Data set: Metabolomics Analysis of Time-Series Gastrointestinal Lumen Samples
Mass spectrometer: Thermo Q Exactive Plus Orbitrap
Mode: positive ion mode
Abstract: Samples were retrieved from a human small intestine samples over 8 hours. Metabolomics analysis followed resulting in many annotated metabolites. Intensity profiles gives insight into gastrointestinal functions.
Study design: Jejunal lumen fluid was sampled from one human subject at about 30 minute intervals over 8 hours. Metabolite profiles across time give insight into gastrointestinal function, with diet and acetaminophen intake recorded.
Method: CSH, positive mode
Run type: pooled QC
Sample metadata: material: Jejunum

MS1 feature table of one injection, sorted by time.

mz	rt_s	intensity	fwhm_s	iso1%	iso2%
214.102	280	1.0e6	6	-	-
626.219	280	3.4e5	5	51	41
196.162	280	1.5e5	31	-	-
198.178	281	2.8e5	22	-	-
786.576	281	2.6e5	3	56	-
214.035	281	6.2e5	11	-	-
214.113	281	1.7e5	7	-	-
214.144	282	4.1e5	2	-	-
513.509	282	3.2e5	10	17	-
808.576	282	2.1e5	6	-	-
430.245	282	1.9e5	15	-	-
755.560	282	3.6e5	6	-	-
739.577	282	1.9e5	2	-	-
744.557	282	1.7e5	8	50	-
717.595	283	1.1e6	5	51	13
385.348	283	3.5e5	4	-	-
850.256	283	1.7e5	3	48	69
608.879	283	1.5e5	16	-	-
135.102	283	5.0e5	7	8	-
978.765	283	2.6e5	6	70	32
512.506	284	8.0e5	12	-	-
214.110	284	2.9e5	21	-	-
158.031	284	2.5e5	4	-	-
768.557	284	2.0e5	5	66	-
738.553	284	1.0e6	6	38	12
804.553	284	3.2e5	7	48	-
983.721	284	2.9e5	6	68	-
716.571	285	7.5e5	6	-	-
810.614	286	2.3e5	4	-	-
788.632	287	1.0e6	4	40	12
429.242	288	6.8e5	17	-	-
846.528	288	1.7e5	4	64	-
744.557	289	6.8e5	7	-	-
778.539	289	4.5e5	4	42	-
725.560	289	3.6e5	4	45	-
449.339	289	3.0e5	26	-	-
745.561	290	3.3e5	4	16	-
196.181	290	1.7e5	17	-	-
884.611	291	1.5e5	5	-	-
896.544	293	3.3e5	4	54	-
862.630	293	3.0e5	5	44	-
214.116	293	1.6e5	10	-	-
214.031	293	6.4e5	8	8	-
198.178	293	2.7e5	13	-	-
577.521	293	2.3e5	2	40	-
216.095	294	7.8e5	275	-	-
854.578	294	2.1e5	2	-	-
359.328	294	2.0e5	9	-	-
201.640	294	2.5e5	4	-	-
201.646	294	1.5e5	4	-	-
214.103	295	1.0e6	23	-	-
405.374	295	8.8e5	2	27	-
139.124	295	8.5e5	21	-	-
770.573	295	7.9e5	5	47	-
728.524	295	5.8e5	3	39	10
536.506	295	4.1e5	3	31	-
140.069	295	3.4e5	6	-	-
554.517	295	2.8e5	3	20	-
381.299	295	1.9e5	4	-	-
614.412	295	1.7e5	5	-	-
549.397	295	1.6e5	2	-	-
780.555	295	1.5e5	3	-	-
627.538	296	1.2e6	4	51	-
904.595	296	1.2e6	4	61	18
395.369	296	1.0e6	3	30	12
909.551	296	7.3e5	3	50	17
887.568	296	7.0e5	3	46	9
338.343	296	6.9e5	5	-	-
399.364	296	6.5e5	3	21	-
755.561	296	5.4e5	4	-	-
776.584	296	5.3e5	4	47	-
282.280	296	4.9e5	8	14	-
729.594	296	4.8e5	4	51	-
236.169	296	4.2e5	6	-	-
796.598	296	4.0e5	4	67	-
801.552	296	2.6e5	3	44	-
794.573	296	2.4e5	4	46	-
494.413	296	2.4e5	7	-	-
880.595	296	2.2e5	5	-	-
278.895	296	1.9e5	27	-	-
294.244	296	1.6e5	7	-	-
950.733	296	1.6e5	3	-	-
142.004	296	3.2e5	4	-	-
220.935	296	3.0e5	27	-	-
288.923	296	6.5e5	44	-	-
603.538	296	2.6e5	4	55	-
718.541	296	1.6e5	4	-	-
507.404	297	2.9e5	4	41	-
580.533	297	2.5e5	3	48	-
733.612	297	2.5e5	3	32	-
502.448	297	2.2e5	3	-	-
625.554	297	2.2e5	3	50	-
655.528	297	1.6e5	3	37	-
339.347	297	1.6e5	3	-	-
225.197	297	1.6e5	10	-	-
760.596	297	1.5e5	3	-	-
772.598	297	2.5e5	2	54	-
696.559	297	2.0e5	3	51	-
346.882	297	1.7e5	7	-	-
368.391	297	1.7e5	3	-	-
777.552	298	2.7e5	3	35	-
642.632	298	2.1e5	4	24	-
424.898	298	2.0e5	6	-	-
534.875	298	1.8e5	5	-	-
343.333	298	3.5e5	33	14	-
411.364	298	2.3e5	4	45	-
466.887	298	1.9e5	11	-	-
488.875	298	1.6e5	6	-	-
754.539	299	8.9e5	6	41	-
341.318	299	2.4e5	36	-	-
135.102	299	4.7e5	16	-	-
420.887	299	2.6e5	40	-	-
822.528	299	2.4e5	5	71	-
252.047	299	1.7e5	3	-	-
422.329	299	1.7e5	4	-	-
598.452	300	2.4e5	3	39	-
626.484	300	2.4e5	4	51	-
415.274	300	2.2e5	7	-	-
574.484	300	2.2e5	3	25	-
214.144	300	3.1e5	7	-	-
603.408	300	2.9e5	3	39	-
580.497	301	2.4e5	3	51	-
535.438	302	2.6e5	4	33	-
505.447	302	2.6e5	5	21	-
1215.775	302	2.5e5	3	81	-
533.420	302	2.1e5	4	27	-
195.640	302	3.0e5	5	-	-
940.532	302	2.3e5	5	67	-
805.056	302	2.0e5	4	-	-
195.645	302	1.8e5	6	-	-
1210.818	302	1.6e5	4	98	-
196.162	302	1.5e5	7	-	-
872.543	303	9.8e5	5	49	15
532.472	303	4.7e5	4	35	-
820.529	303	2.0e5	4	57	-
214.113	303	2.0e5	5	-	-
214.065	303	1.6e5	8	-	-
510.490	303	4.4e5	4	36	-
862.514	303	2.6e5	4	-	-
492.480	303	1.9e5	3	26	-
418.370	304	6.2e5	3	26	-
429.242	304	6.3e5	7	24	-
705.594	304	5.2e5	5	42	10
463.428	304	4.5e5	4	34	-
722.558	304	3.4e5	3	34	-
436.329	304	2.5e5	7	-	-
700.576	304	1.9e5	2	46	-
803.547	304	1.8e5	7	-	-
449.339	305	2.9e5	8	34	-
214.075	305	5.4e5	27	-	-
657.509	305	2.4e5	2	-	-
830.570	306	4.8e5	4	43	-
838.513	306	4.5e5	3	31	-
828.052	307	2.6e5	4	141	-
916.530	307	2.4e5	5	-	-
917.533	307	2.3e5	2	-	-
1539.121	307	7.5e5	4	-	-
781.056	307	5.7e5	5	20	-
796.529	307	5.3e5	6	-	-
214.106	307	5.0e5	59	-	-
125.000	307	3.6e5	5	-	-
1172.841	307	3.0e5	4	106	-
749.576	308	5.8e5	4	52	-
797.533	308	5.6e5	6	47	-
1497.642	308	5.3e5	3	69	-
758.969	308	3.3e5	4	-	-
198.178	308	3.2e5	16	-	-
794.560	308	2.0e5	5	55	-
1131.864	308	4.7e5	3	144	-
802.550	308	3.0e5	6	-	-
1107.869	308	2.7e5	3	-	-
801.547	308	2.5e5	5	-	-
1097.869	308	1.2e6	3	161	-
189.645	308	1.1e6	4	12	-
179.646	308	1.0e6	4	-	-
1538.120	308	9.8e5	4	-	-
1516.137	308	9.5e5	3	85	64
755.550	308	8.6e5	6	56	28
189.890	308	8.4e5	4	-	-
1138.849	308	8.3e5	3	97	-
179.651	308	6.6e5	4	-	-
1477.656	308	6.1e5	3	94	-
717.247	308	5.8e5	5	44	-
189.896	308	5.2e5	4	-	-
214.145	308	4.9e5	5	-	-
1152.353	308	4.8e5	4	152	-
758.190	308	4.7e5	4	-	-
876.555	308	4.7e5	5	-	-
1540.127	308	4.2e5	3	-	-
769.057	308	3.9e5	4	117	-
816.627	308	3.7e5	6	63	-
1220.842	308	3.1e5	2	-	-
1456.662	308	2.9e5	2	-	-
774.571	308	2.8e5	5	-	-
184.891	308	2.8e5	5	-	-
1159.340	308	2.6e5	2	107	-
865.527	308	2.6e5	8	-	-
179.897	308	2.4e5	3	-	-
749.075	309	6.6e5	4	-	-
802.609	309	6.4e5	5	50	-
808.066	309	4.9e5	4	-	-
736.565	309	4.0e5	2	-	-
1186.847	309	3.7e5	3	-	-
717.930	309	3.5e5	4	-	-
1126.847	309	3.3e5	2	161	-
1524.150	309	3.2e5	3	73	-
799.535	309	3.0e5	2	-	-
623.389	309	2.9e5	2	35	-
1128.856	309	2.7e5	3	-	-
536.505	309	2.5e5	3	-	-
758.937	309	2.5e5	4	-	-
184.895	309	1.7e5	5	-	-
1147.337	309	1.5e5	3	204	-
304.181	309	4.7e5	4	-	-
794.059	309	3.1e5	4	-	-
1165.857	309	2.5e5	3	159	-
742.585	310	5.8e5	5	-	-
773.570	310	5.5e5	5	103	-
724.509	310	2.1e5	2	-	-
803.050	310	2.1e5	3	-	-
768.555	310	2.2e5	3	-	-
823.542	310	1.8e5	5	-	-
875.552	311	6.7e5	8	-	-
172.207	311	2.4e5	25	-	-
841.558	311	2.0e5	6	154	-
943.539	311	2.4e5	7	60	-
196.181	311	1.6e5	2	-	-
1011.529	311	1.5e5	4	-	-
214.148	312	6.2e5	7	-	-
413.380	312	4.6e5	4	35	-
960.666	312	2.4e5	4	74	-
965.622	313	3.7e5	4	60	-
214.031	313	6.1e5	3	-	-
435.324	313	5.3e5	23	-	-
720.557	313	3.8e5	5	36	-
301.196	313	2.2e5	22	-	-
214.068	313	1.8e5	5	-	-
415.274	314	2.3e5	16	-	-
449.339	314	2.9e5	5	36	-
640.590	314	2.8e5	4	38	-
624.421	314	1.7e5	3	-	-
694.499	314	5.6e5	4	47	-
708.515	314	5.3e5	4	54	17
652.453	314	4.9e5	4	45	-
673.546	314	2.6e5	4	59	-
631.499	314	2.6e5	4	41	-
687.562	314	2.4e5	3	49	-
214.036	315	4.5e5	5	-	-
629.376	315	1.9e5	3	39	-
700.238	315	1.6e5	5	62	48
607.394	315	3.1e5	4	-	-
586.441	315	2.9e5	4	43	-
809.593	315	2.2e5	6	-	-
509.506	316	1.6e5	3	-	-
808.589	317	4.7e5	6	-	-
806.571	318	1.3e6	5	-	-
874.559	318	4.3e5	5	-	-
746.573	318	1.1e6	5	53	13
592.460	318	2.2e5	3	41	-
436.330	318	2.1e5	11	-	-
720.580	319	2.6e5	3	50	-
430.382	319	7.4e5	5	40	-
569.384	319	1.6e5	4	32	-
452.365	319	1.6e5	5	-	-
237.077	320	1.6e5	6	-	-
796.588	321	2.5e5	4	47	-
430.245	321	1.7e5	6	-	-
139.124	321	7.3e5	10	-	-
466.887	321	2.0e5	13	-	-
810.605	322	8.9e5	10	49	-
131.163	322	6.8e5	12	-	-
142.997	322	3.1e5	51	-	-
252.047	322	1.8e5	6	-	-
214.068	322	1.6e5	9	-	-
228.106	322	2.6e5	52	-	-
803.547	322	1.9e5	6	57	-
429.242	323	6.6e5	13	-	-
214.071	323	2.9e5	9	-	-
524.506	323	2.0e5	4	49	-
420.887	323	3.6e5	14	-	-
546.488	323	2.5e5	4	39	-
472.904	324	2.8e5	19	-	-
534.875	325	1.9e5	16	-	-
158.965	325	2.9e5	21	-	-
158.031	325	2.2e5	3	-	-
576.499	325	2.1e5	5	48	-
766.584	325	3.3e5	8	-	-
611.468	325	2.5e5	4	42	-
214.113	325	2.1e5	5	-	-
424.898	325	2.1e5	13	-	-
218.921	325	1.7e5	18	-	-
554.517	325	1.7e5	4	-	-
214.958	325	1.5e5	13	-	-
768.594	326	4.0e5	5	59	-
279.233	326	3.8e5	4	12	-
719.604	326	2.4e5	5	-	-
604.533	326	2.0e5	3	-	-
656.528	326	1.5e5	5	45	-
362.928	326	5.7e5	19	-	-
356.911	326	3.1e5	20	-	-
540.892	326	2.7e5	18	-	-
294.940	326	2.4e5	19	-	-
488.875	326	1.8e5	17	-	-
346.882	326	1.5e5	6	-	-
139.124	327	6.9e5	3	-	-
352.899	327	2.9e5	19	-	-
882.611	327	2.8e5	4	59	-
606.512	327	2.5e5	4	48	-
782.573	327	1.8e5	4	-	-
196.182	327	1.7e5	6	-	-
718.598	327	7.3e5	5	-	-
416.318	327	4.1e5	3	-	-
794.610	327	3.3e5	3	46	-
608.880	327	2.1e5	18	-	-
865.584	327	1.6e5	3	66	-
582.548	327	1.5e5	4	-	-
676.554	328	7.0e5	5	51	14
698.575	328	6.6e5	3	47	23
744.602	328	6.2e5	5	52	19
605.554	328	4.4e5	4	52	-
140.069	328	3.1e5	6	-	-
225.210	328	2.1e5	20	-	-
548.470	328	1.5e5	7	-	-
139.124	328	7.6e5	11	-	-
834.605	328	7.2e5	7	62	20
214.150	328	5.9e5	3	-	-
694.499	328	2.8e5	4	54	-
652.452	328	2.5e5	4	40	-
607.394	328	2.2e5	3	40	-
278.895	328	2.1e5	18	-	-
860.665	328	1.9e5	2	-	-
520.439	328	1.5e5	6	32	-
430.916	329	5.3e5	18	-	-
214.036	329	4.8e5	4	-	-
220.935	329	2.8e5	20	-	-
708.515	329	2.2e5	4	62	-
225.197	329	1.9e5	20	-	-
288.923	329	6.0e5	20	-	-
216.924	329	4.9e5	20	-	-
336.252	329	1.8e5	21	-	-
320.258	330	3.3e5	20	-	-
318.242	330	2.8e5	4	-	-
398.899	330	1.6e5	3	-	-
422.328	331	1.6e5	12	-	-
853.475	332	2.2e5	2	46	-
999.480	332	1.7e5	3	-	-
213.228	332	1.5e5	9	-	-
464.375	332	9.6e5	50	37	-
637.483	332	7.2e5	4	41	-
756.555	332	6.8e5	4	47	-
863.504	332	6.3e5	7	44	-
300.146	332	3.8e5	53	-	-
931.491	332	3.6e5	3	56	-
350.256	332	2.4e5	20	-	-
450.360	332	2.2e5	4	25	-
416.375	332	1.9e5	3	-	-
298.275	332	1.8e5	10	-	-
423.400	332	1.7e5	3	-	-
214.081	333	1.2e6	146	-	-
493.410	333	1.2e6	50	-	-
343.333	333	4.2e5	14	18	-
279.160	333	3.3e5	12	-	-
789.501	333	2.7e5	5	48	-
359.328	333	2.5e5	4	-	-
1220.835	333	2.4e5	3	-	-
659.539	333	2.2e5	3	-	-
744.597	333	1.8e5	2	-	-
702.607	333	1.7e5	2	-	-
338.343	333	4.1e5	16	-	-
142.004	333	3.9e5	7	-	-
187.062	333	3.6e5	16	-	-
1192.809	333	3.0e5	2	86	-
480.398	333	3.0e5	14	-	-
226.218	333	3.0e5	28	-	-
576.537	333	2.9e5	3	-	-
341.318	333	2.8e5	22	-	-
562.522	333	2.4e5	4	-	-
759.576	333	2.3e5	5	-	-
214.068	333	2.0e5	3	-	-
716.621	333	1.9e5	2	-	-
281.268	333	1.5e5	7	-	-
1524.077	334	8.9e5	3	100	56
296.260	334	7.7e5	38	-	-
475.416	334	6.0e5	4	-	-
236.169	334	4.9e5	5	-	-
1568.039	334	3.2e5	5	103	27
188.055	334	3.1e5	51	-	-
153.139	334	2.4e5	3	-	-
1181.780	334	2.2e5	3	136	-
315.211	334	1.7e5	6	-	-
852.673	334	1.2e6	5	65	19
144.881	334	5.9e5	4	-	-
192.141	334	5.2e5	4	-	-
327.291	334	4.3e5	4	-	-
1546.058	334	4.2e5	4	102	-
718.597	334	3.8e5	4	-	-
144.885	334	3.8e5	4	-	-
1519.120	334	3.5e5	4	-	-
192.146	334	3.3e5	4	-	-
447.349	334	3.3e5	25	-	-
